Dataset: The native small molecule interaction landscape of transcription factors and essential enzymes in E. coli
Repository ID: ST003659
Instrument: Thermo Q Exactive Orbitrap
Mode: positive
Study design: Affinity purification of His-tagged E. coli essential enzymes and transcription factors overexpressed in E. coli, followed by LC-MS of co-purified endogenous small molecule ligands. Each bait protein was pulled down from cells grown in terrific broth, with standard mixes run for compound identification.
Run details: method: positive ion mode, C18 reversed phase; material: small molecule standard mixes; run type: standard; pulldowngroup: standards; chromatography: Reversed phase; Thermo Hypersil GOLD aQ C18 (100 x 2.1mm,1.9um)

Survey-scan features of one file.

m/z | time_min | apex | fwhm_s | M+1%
302.081 | 3.56 | 1.2e6 | 5 | 15
167.107 | 3.56 | 1.1e6 | 5 | 12
513.086 | 3.56 | 1.0e6 | 4 | 28
277.122 | 3.56 | 1.0e6 | 5 | 12
259.085 | 3.56 | 1.0e6 | 5 | 12
454.165 | 3.56 | 9.8e5 | 4 | 29
199.133 | 3.56 | 9.0e5 | 4 | 11
335.061 | 3.56 | 8.8e5 | 6 | 14
257.047 | 3.56 | 8.4e5 | 5 | 10
259.112 | 3.56 | 8.3e5 | 5 | 14
457.172 | 3.56 | 7.9e5 | 4 | 48
427.217 | 3.56 | 7.9e5 | 4 | 31
715.207 | 3.56 | 7.7e5 | 4 | 39
458.159 | 3.56 | 7.7e5 | 4 | -
457.089 | 3.56 | 6.2e5 | 5 | 28
209.136 | 3.56 | 5.8e5 | 5 | 12
316.097 | 3.56 | 5.6e5 | 5 | -
645.315 | 3.56 | 5.5e5 | 3 | -
288.065 | 3.56 | 5.4e5 | 5 | -
463.162 | 3.56 | 5.2e5 | 4 | 20
241.074 | 3.56 | 4.7e5 | 5 | 11
220.154 | 3.56 | 4.7e5 | 5 | 9
273.062 | 3.56 | 3.9e5 | 5 | -
699.234 | 3.56 | 3.7e5 | 4 | -
435.107 | 3.58 | 1.4e6 | 5 | 25
350.138 | 3.59 | 7.5e7 | 5 | 23
188.107 | 3.59 | 1.8e6 | 5 | 13
372.120 | 3.59 | 9.1e5 | 5 | 23
279.086 | 3.59 | 5.5e5 | 4 | 13
301.068 | 3.59 | 3.2e5 | 4 | -
268.097 | 3.61 | 9.9e5 | 6 | 17
477.181 | 3.61 | 7.9e5 | 5 | 33
219.065 | 3.61 | 6.6e5 | 7 | 13
333.073 | 3.61 | 4.4e5 | 7 | 21
451.202 | 3.63 | 5.8e5 | 5 | 35
483.155 | 3.64 | 6.5e5 | 12 | 29
214.090 | 3.64 | 4.2e5 | 5 | 10
462.191 | 3.66 | 6.2e6 | 4 | 30
467.160 | 3.72 | 1.8e6 | 7 | 31
181.086 | 3.72 | 9.2e5 | 4 | 12
